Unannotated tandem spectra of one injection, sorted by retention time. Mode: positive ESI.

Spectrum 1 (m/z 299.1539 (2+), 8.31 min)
160.0541	100
81.0342	63
254.0958	61
125.0059	58
299.1545	51
124.0761	49
170.0636	47
128.0821	25
88.0222	22
62.0067	16
172.0543	14
153.0369	9
90.0378	9
138.0915	8
110.0605	8
58.0660	6
131.0273	5
223.0540	4
95.0501	4
61.0116	3
76.0223	3

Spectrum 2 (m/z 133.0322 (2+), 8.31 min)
87.0270	100
133.0320	68
61.0116	62
87.1005	21
72.0816	19
85.0294	10
58.9961	10
105.0014	8
85.0114	7
86.0972	4
105.0375	3
153.3625	3
57.0344	3

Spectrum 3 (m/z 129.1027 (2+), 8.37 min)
84.0815	100
84.0451	34
86.0607	33
129.1025	30
69.0343	26
58.0660	16
56.0140	9
112.0398	7
73.0404	6
56.0504	6

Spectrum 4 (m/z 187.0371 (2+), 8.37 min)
113.0002	100
70.0660	13
116.0710	9

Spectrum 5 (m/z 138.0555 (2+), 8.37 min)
138.0554	100
94.0658	12
91.0404	10
110.0605	6
63.0183	6
92.0501	5
96.0449	4
65.0394	1
89.0425	1
109.0506	1
93.0583	1
95.1410	1
67.0551	1
79.3136	1
86.7554	1

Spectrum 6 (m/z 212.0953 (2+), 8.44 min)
212.0952	100
58.0660	5
72.0816	4
123.0113	4
90.0920	3
88.0763	1
168.0692	1
59.0502	1

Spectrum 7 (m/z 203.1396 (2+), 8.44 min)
140.1071	100
84.0815	88
203.1392	42
157.1334	16
116.0707	10
130.0868	6

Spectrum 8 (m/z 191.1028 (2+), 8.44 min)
74.0608	100
120.0658	40
191.1018	25
56.0504	19
173.0928	18
84.0454	7
130.0502	6
102.0557	6
145.0965	3
170.0639	3
90.0558	3
174.0223	3
168.5723	3

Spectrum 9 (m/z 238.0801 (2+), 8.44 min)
238.0802	100
222.1274	2
208.0686	2
76.0101	1
79.3524	1
96.2322	1
77.9461	1
79.3273	1
90.6003	1
86.5936	1
95.1536	1
54.1296	1
82.7543	1
79.3219	1
82.8930	1
77.7284	1
79.2927	1
67.1391	1
80.0281	1
86.5013	1
159.0731	1
75.9390	1
75.9539	1
70.6985	1
75.9816	1
107.8799	1
80.4163	1
86.6471	1
181.5475	1
217.7695	1
79.2031	1
82.8390	1
82.8869	1
72.8745	1

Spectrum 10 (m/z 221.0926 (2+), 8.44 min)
175.0867	100
130.0653	57
158.0601	27
221.0925	27
132.0446	24
157.0760	7
203.0820	5

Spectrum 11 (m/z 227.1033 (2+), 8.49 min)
116.0709	100
110.0717	78
227.1046	76
84.0450	55
70.0659	52
181.0952	20
83.0612	12
93.0457	10
56.0505	6
209.0925	5
87.5406	4
87.5002	4
209.1034	4
83.6424	4
91.6637	4
80.0832	3
80.0935	3
100.7545	3
107.8776	3

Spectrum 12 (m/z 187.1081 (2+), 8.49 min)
70.0660	100
113.0002	46
187.1078	45
116.0709	14
128.0710	4

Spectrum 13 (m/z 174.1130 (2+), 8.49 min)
174.1125	100
84.0815	15
128.1073	9
128.0711	8
86.0606	6
132.0656	4
68.0503	3
79.0549	3
156.0658	3
114.0549	2
82.8419	1
86.6472	1
95.0945	1
79.2771	1
90.7263	1
77.9476	1
82.0656	1
79.2531	1
86.3703	1
121.7939	1
99.7924	1
104.8289	1
75.9424	1
156.1017	1
55.0550	1
86.7218	1
114.0918	1
72.8091	1
58.0659	1
82.9184	1
153.9227	1
95.2928	1
110.2812	1
122.5096	1
86.0967	1
90.6970	1

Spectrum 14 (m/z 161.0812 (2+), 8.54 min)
143.0704	100
97.0654	93
125.0600	86
79.0550	65
69.0707	37
90.0556	14
115.0327	11
67.0553	8
55.0189	7
161.0806	7
100.0765	7

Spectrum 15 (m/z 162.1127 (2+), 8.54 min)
162.1127	100
58.0660	23
59.0739	10
144.0641	3
98.0608	2
116.0708	1
126.0636	1
60.0817	1
98.0688	1

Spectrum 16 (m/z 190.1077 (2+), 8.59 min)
131.0453	100
101.0715	46
190.1079	46
85.0404	30
130.0501	23
173.0557	18
147.0766	17
144.1020	17
59.0613	12
172.0971	9
145.0609	8
88.0400	8
82.0656	3

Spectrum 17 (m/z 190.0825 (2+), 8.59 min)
131.0453	100
101.0714	49
85.0403	30
130.0501	23
173.0558	19
147.0765	17
144.1020	14
59.0613	14
145.0607	9
88.0400	8
172.0968	8
105.0667	4
126.0919	3
84.0451	3

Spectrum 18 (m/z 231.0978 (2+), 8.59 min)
213.0871	100
84.0451	47
195.0765	45
70.0659	40
169.0609	31
140.0707	29
74.0608	26
71.0693	22
185.1111	15
167.0814	14
185.0919	11
56.0504	10
111.0559	8
112.0761	7
165.0661	7
139.0868	5
71.0500	5
160.0800	5
68.0502	4
141.0659	4
84.0816	4

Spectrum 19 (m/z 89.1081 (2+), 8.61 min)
72.0816	100

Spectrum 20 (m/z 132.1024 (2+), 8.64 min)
86.0971	100
132.1021	9
86.0439	8
69.0708	5
96.2318	4
86.0608	4
85.0404	4
86.3696	4
87.0448	3
154.1657	3

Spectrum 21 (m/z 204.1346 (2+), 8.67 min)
204.1346	100
138.0551	36
144.0656	17
126.0552	15
158.1289	12
71.0499	12
168.0658	9
186.0761	8
96.0448	8
71.0612	7
84.0451	7
134.0815	6
98.0607	5
70.0660	3
97.0292	3
60.0453	2
81.0344	2
69.0343	2

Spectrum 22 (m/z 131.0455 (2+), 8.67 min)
85.0403	100
131.0453	32
85.0849	3

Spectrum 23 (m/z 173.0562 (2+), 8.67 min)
131.0453	100
85.0404	56
101.0714	24
59.0612	18
116.0710	9
86.0972	8
70.0660	6

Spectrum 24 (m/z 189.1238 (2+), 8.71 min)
130.0501	100
60.0816	51
189.1242	23
85.0292	14
84.0451	9
102.0553	6
70.0661	3

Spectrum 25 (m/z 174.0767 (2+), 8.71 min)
128.0708	100
84.0814	52
174.0772	37
86.0608	34
128.1071	29
132.0659	22
93.0702	14
100.0762	13
67.0550	12
68.0504	11
156.0656	10
91.0547	9
82.0658	7
55.0551	7
132.0484	7
110.0968	6
70.0659	5

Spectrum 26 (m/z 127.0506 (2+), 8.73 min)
81.0455	100
127.0504	29

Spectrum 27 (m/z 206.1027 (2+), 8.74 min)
188.0919	100
206.1025	26
142.0864	13
115.0632	12
170.0813	9
160.0966	7
99.0446	6
71.0375	4
81.0343	4
124.0757	3
132.0656	3
178.0499	3
97.0528	3

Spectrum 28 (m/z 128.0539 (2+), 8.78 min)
82.0487	100
128.0543	36
81.0455	24
82.0428	15
100.0764	3

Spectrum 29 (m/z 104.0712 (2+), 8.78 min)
58.0660	100
104.0711	24
86.0604	10
79.9308	4
83.5231	4
83.5658	4
79.9713	3
70.4797	3
87.3635	3
73.4432	3
91.4748	3
73.4081	3
86.3649	3

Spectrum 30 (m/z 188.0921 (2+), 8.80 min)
188.0920	100
142.0864	62
115.0632	47
128.0709	40
170.0813	23
81.0343	19
97.0528	17
124.0760	14
70.0659	13
82.0659	12
100.0756	10
99.0449	9
160.0969	9
71.0692	8
152.0710	8
71.0374	7
69.0344	6
96.0813	5
86.0971	3
129.0791	3
56.0505	2
79.6177	2
84.0816	2

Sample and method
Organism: Homo sapiens
Instrument: Thermo Q Exactive HF hybrid Orbitrap
Study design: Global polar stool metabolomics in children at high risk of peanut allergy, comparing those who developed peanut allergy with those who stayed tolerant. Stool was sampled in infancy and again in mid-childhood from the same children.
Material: feces
Time: infancy
Clinical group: not peanut allergic (tolerant)
Run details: allergic infant: Tolerant infant; chromatography: HILIC; SeQuant ZIC-pHILIC (150 x 2.1 mm,5um)
Project: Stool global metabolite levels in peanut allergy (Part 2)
